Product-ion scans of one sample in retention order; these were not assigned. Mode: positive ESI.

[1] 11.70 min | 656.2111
117.097 412
216.927 367
226.951 587
419.260 529
548.854 358
641.426 618
641.672 434
652.689 918
652.931 999
653.181 685
653.417 376
653.447 461
653.975 399
654.417 470

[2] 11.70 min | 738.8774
389.250 236
402.260 268
409.270 243
431.279 241
438.289 240
489.323 211
525.351 260
576.387 206
723.480 198
735.834 256
736.487 788
736.741 946
736.989 999
737.241 602

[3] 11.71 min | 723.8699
409.267 590
438.286 498
447.293 408
467.308 483
496.328 528
525.352 367
563.377 350
621.419 380
706.153 399
706.481 514
720.824 789
721.158 999
721.492 667
721.827 490

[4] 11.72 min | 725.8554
380.249 494
389.250 488
409.267 522
438.288 999
447.297 449
467.311 760
467.810 537
496.329 711
525.350 590
621.418 494
679.460 482
706.155 633
706.492 624
706.814 468

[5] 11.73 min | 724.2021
380.249 525
409.269 523
438.289 613
447.290 474
467.312 555
496.328 866
505.335 452
525.350 465
563.376 490
679.461 596
706.482 454
720.824 665
721.157 999
721.489 785

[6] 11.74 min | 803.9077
497.824 318
583.892 350
725.488 808
725.835 999
726.166 448
740.171 413
740.511 978
740.837 611
741.177 311
755.197 459
755.523 558
755.846 353
789.215 399
789.549 350

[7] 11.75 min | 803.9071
342.219 257
409.270 350
497.827 304
555.357 416
584.394 285
613.410 298
725.503 564
725.830 999
726.164 394
726.501 481
726.839 264
740.177 884
740.522 555
740.832 332

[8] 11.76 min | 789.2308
117.096 219
460.800 266
482.315 237
518.339 255
533.352 226
591.397 235
725.503 731
725.834 762
726.174 733
726.493 219
740.172 999
740.511 848
740.848 776
741.175 442

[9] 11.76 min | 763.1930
725.504 43
740.175 792
740.510 999
740.845 698
741.176 396
741.512 119
741.840 44
759.525 59
759.853 74
760.184 97
760.851 50

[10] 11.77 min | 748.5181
725.499 914
725.835 999
726.167 640
726.502 372
726.837 132
727.168 61

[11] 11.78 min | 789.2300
380.251 244
402.271 251
438.290 298
505.334 267
533.347 276
562.367 316
725.500 613
725.833 999
726.178 301
740.172 594
740.514 732
740.840 719
741.169 405
787.217 273

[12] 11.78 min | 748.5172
725.499 882
725.835 999
726.167 617
726.503 390
726.837 148
727.175 43

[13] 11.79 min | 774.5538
132.106 145
409.265 175
554.375 136
725.493 711
725.837 744
726.166 999
726.496 434
726.841 192
737.489 125
754.849 267
755.188 470
755.517 154
770.538 139
771.870 175

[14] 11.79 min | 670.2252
655.940 42
656.190 72
666.946 599
667.196 999
667.447 730
667.699 519
667.951 275
668.198 91

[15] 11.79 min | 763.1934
132.105 58
725.840 57
740.172 779
740.510 999
740.845 642
741.177 368
741.510 153
741.840 58
759.522 134
759.862 140
760.187 145
760.528 94

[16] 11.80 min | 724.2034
117.095 505
380.248 595
389.251 655
409.268 889
409.769 516
438.290 725
447.296 728
467.309 782
467.810 547
496.331 999
505.336 508
525.351 551
621.418 548
679.460 577

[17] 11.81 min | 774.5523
132.105 146
395.755 119
424.277 152
482.315 128
725.497 853
725.831 999
726.168 803
726.503 394
726.830 126
727.160 179
754.845 158
755.184 185
767.508 127
771.535 261

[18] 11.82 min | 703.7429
115.077 246
380.756 265
667.220 346
689.217 495
689.468 356
699.958 346
700.221 999
700.464 915
700.716 825
701.474 498

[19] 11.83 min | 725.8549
380.249 464
389.252 476
409.271 718
438.289 892
438.792 437
447.295 607
467.310 999
467.813 502
496.331 936
525.354 698
554.374 486
563.377 433
621.420 492
679.460 698

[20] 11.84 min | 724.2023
380.249 456
389.253 559
409.265 771
438.292 999
447.296 646
467.309 911
467.814 557
496.334 625
496.833 386
505.335 585
525.352 597
525.854 441
621.423 541
679.462 624

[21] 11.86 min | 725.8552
380.246 531
389.252 563
409.271 999
409.768 510
438.290 838
438.791 466
447.294 657
467.310 932
496.332 943
505.335 557
525.351 715
554.372 460
621.416 506
679.457 624

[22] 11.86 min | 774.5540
157.126 145
395.256 158
409.264 165
424.281 186
438.294 157
453.301 158
482.823 156
511.330 180
725.505 720
725.837 999
726.163 940
726.503 452
726.841 258
737.506 168

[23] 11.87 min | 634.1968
90.980 434
158.970 580
226.955 999
482.319 414
631.415 395

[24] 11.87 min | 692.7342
417.268 218
432.269 241
677.953 201
678.449 491
689.211 999
689.450 353
689.712 475
689.953 493

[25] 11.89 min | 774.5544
117.096 150
157.105 150
157.127 141
438.290 205
467.312 145
482.315 206
482.823 154
496.334 208
511.339 192
569.379 169
725.504 832
725.832 999
726.169 611
726.501 378

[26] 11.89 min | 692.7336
144.081 272
226.954 371
439.786 335
614.410 318
678.202 717
678.456 420
689.203 861
689.464 960
689.717 999
689.963 392

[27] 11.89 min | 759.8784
86.102 151
132.106 352
244.166 106
447.302 129
467.310 151
489.324 183
525.355 121
525.857 147
725.483 111
737.518 125
740.182 595
740.509 999
740.840 579
741.194 117

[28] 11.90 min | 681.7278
666.927 159
667.198 112
667.439 108
667.702 86
667.738 119
678.206 676
678.453 999
678.703 609
678.956 372
679.207 137
679.385 104
679.457 396

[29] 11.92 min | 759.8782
99.084 263
132.106 576
431.284 439
438.295 271
438.797 579
445.283 266
460.303 295
496.326 476
505.347 260
563.378 292
737.492 263
740.178 881
740.517 999
740.841 973

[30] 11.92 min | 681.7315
461.293 119
483.316 119
504.829 134
666.950 278
667.203 286
667.460 171
667.969 147
678.209 812
678.457 999
678.709 523
678.961 311
679.206 124
679.350 146
679.470 437

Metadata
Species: Mus musculus
Mass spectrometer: impact
Preparation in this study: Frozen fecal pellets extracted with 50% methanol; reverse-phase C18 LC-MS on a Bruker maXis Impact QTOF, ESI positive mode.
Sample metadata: latitude and longitude as deposited: 32.84 N, 117.26 W; infection phase: post; material: feces; time: day 17 post-infection; method: LC-MS C18 positive ESI, maXis Impact; treatment: uninfected control; health: healthy; extract: 50% methanol
